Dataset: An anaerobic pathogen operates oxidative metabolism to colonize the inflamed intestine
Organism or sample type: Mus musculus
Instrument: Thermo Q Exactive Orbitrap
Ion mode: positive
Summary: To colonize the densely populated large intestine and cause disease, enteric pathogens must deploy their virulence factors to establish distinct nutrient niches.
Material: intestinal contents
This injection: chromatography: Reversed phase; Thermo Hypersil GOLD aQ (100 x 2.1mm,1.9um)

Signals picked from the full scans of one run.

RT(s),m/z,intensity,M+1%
1714,85.0846,1.5e6,-
1715,98.5122,1.8e6,-
1715,182.9853,1.1e6,-
1716,113.9637,1.3e6,-
1717,106.0863,8.8e5,-
1717,118.0862,3.1e6,6
1717,85.0847,1.5e6,-
1717,98.5122,1.8e6,-
1718,98.5122,1.8e6,-
1718,113.9637,1.3e6,-
1720,182.9853,1.1e6,-
1721,98.5122,1.8e6,-
1721,85.0846,1.5e6,-
1721,141.9587,1.5e6,-
1722,118.0862,3.0e6,-
1722,98.5122,1.7e6,-
1723,113.9637,1.3e6,-
1723,118.0862,2.9e6,-
1723,141.9587,1.5e6,-
1723,106.0863,8.8e5,-
1724,182.9853,1.0e6,-
1724,134.0812,8.3e5,-
1725,118.0862,2.8e6,-
1726,98.5122,1.8e6,-
1726,113.9637,1.4e6,-
1727,182.9853,1.0e6,-
1728,98.5122,1.8e6,-
1728,113.9637,1.3e6,-
1729,118.0862,3.0e6,-
1729,113.9637,1.3e6,-
1731,118.0862,2.9e6,-
1731,141.9587,1.5e6,-
1731,113.9636,1.4e6,-
1731,106.0863,8.9e5,-
1731,85.0846,1.5e6,-
1732,118.0861,3.0e6,-
1732,106.0863,9.4e5,-
1733,141.9587,1.4e6,-
1734,118.0861,3.0e6,-
1734,98.5122,1.7e6,-
